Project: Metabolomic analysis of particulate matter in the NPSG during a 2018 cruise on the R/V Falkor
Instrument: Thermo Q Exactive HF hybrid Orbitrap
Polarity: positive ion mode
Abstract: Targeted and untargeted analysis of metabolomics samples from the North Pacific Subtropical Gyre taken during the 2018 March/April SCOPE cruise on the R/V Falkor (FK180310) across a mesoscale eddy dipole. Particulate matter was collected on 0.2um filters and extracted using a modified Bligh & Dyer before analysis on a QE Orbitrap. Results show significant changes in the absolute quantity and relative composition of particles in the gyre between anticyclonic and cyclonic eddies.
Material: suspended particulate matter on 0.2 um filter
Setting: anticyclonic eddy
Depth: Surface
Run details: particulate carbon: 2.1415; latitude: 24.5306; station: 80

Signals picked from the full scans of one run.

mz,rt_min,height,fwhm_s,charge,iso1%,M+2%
616.816,21.28,1.6e5,17,-,-,-
475.874,21.28,1.6e5,20,-,-,-
237.110,21.28,1.5e5,23,-,-,-
780.837,21.28,1.1e5,16,-,-,-
582.837,21.28,1.1e5,4,-,-,-
765.742,21.28,9.9e4,6,-,-,-
697.823,21.29,2.2e5,6,-,-,-
75.056,21.29,9.4e4,13,-,-,-
80.050,21.29,9.4e4,4,-,-,-
227.274,21.31,2.1e5,37,-,-,-
275.940,21.31,1.7e5,17,-,-,-
863.816,21.31,1.3e5,17,-,-,-
183.102,21.31,1.3e5,7,-,-,-
678.816,21.32,1.6e5,13,-,-,-
64.987,21.32,1.5e5,25,-,-,-
782.738,21.32,1.2e5,44,-,-,-
773.757,21.33,2.0e5,27,-,-,-
359.922,21.33,2.0e5,29,-,-,-
124.076,21.33,1.1e5,6,-,-,-
802.819,21.35,1.9e5,34,-,-,-
142.967,21.35,1.3e5,19,-,-,-
837.729,21.36,1.9e5,26,-,-,-
213.939,21.36,1.8e5,38,-,-,-
186.957,21.36,1.8e5,35,-,-,-
542.319,21.36,1.7e5,24,-,-,-
845.776,21.36,1.3e5,12,-,-,-
316.907,21.36,1.2e5,4,-,-,-
551.339,21.36,1.1e5,10,-,-,-
84.056,21.36,9.0e4,12,-,-,-
706.841,21.38,2.0e5,10,-,-,-
784.744,21.38,1.6e5,12,-,-,-
236.072,21.38,1.5e5,21,-,-,-
721.778,21.38,1.4e5,20,-,-,-
609.833,21.39,2.1e5,10,-,-,-
128.846,21.39,2.0e5,16,-,-,-
228.910,21.39,1.7e5,13,-,-,-
646.312,21.39,1.4e5,9,-,-,-
129.030,21.41,1.4e5,10,-,-,-
540.349,21.42,1.5e5,12,-,-,-
438.865,21.42,1.3e5,16,-,-,-
233.991,21.42,1.2e5,6,-,-,-
861.780,21.44,2.1e5,12,-,-,-
752.277,21.44,2.1e5,11,-,-,-
704.806,21.44,1.5e5,9,-,-,-
360.923,21.44,1.5e5,17,-,-,-
514.834,21.44,1.1e5,5,-,-,-
746.799,21.45,2.4e5,6,-,-,-
659.779,21.45,2.3e5,6,-,-,-
234.077,21.45,2.0e5,12,-,-,-
593.807,21.45,1.9e5,28,-,-,-
436.841,21.45,1.8e5,8,-,-,-
719.304,21.45,1.8e5,16,-,-,-
510.851,21.45,1.8e5,36,-,-,-
674.749,21.45,1.5e5,8,-,-,-
90.977,21.45,1.5e5,22,-,-,-
532.834,21.45,1.5e5,20,-,-,-
124.044,21.45,1.1e5,5,-,-,-
647.781,21.47,2.1e5,23,-,-,-
236.933,21.47,2.1e5,22,-,-,-
662.816,21.47,2.0e5,14,-,-,-
795.738,21.47,1.9e5,9,-,-,-
622.358,21.47,1.6e5,30,-,-,-
816.786,21.47,1.6e5,9,-,-,-
700.799,21.47,1.4e5,5,-,-,-
677.313,21.48,2.0e5,22,-,-,-
673.807,21.48,1.7e5,5,-,-,-
604.320,21.48,1.5e5,12,-,-,-
754.785,21.48,1.4e5,4,-,-,-
529.356,21.48,1.3e5,10,-,-,-
567.843,21.48,1.1e5,6,-,-,-
689.774,21.50,2.4e5,9,-,-,-
710.821,21.50,2.4e5,12,-,-,-
788.790,21.50,2.2e5,7,-,-,-
832.314,21.50,2.2e5,20,-,-,-
227.271,21.50,2.1e5,10,-,-,-
652.762,21.50,2.0e5,11,-,-,-
635.323,21.50,2.0e5,10,-,-,-
692.785,21.50,1.9e5,12,-,-,-
224.913,21.50,1.6e5,13,-,-,-
268.902,21.50,1.6e5,14,-,-,-
713.825,21.50,1.4e5,10,-,-,-
731.762,21.50,1.4e5,21,-,-,-
447.348,21.50,1.1e5,5,-,-,-
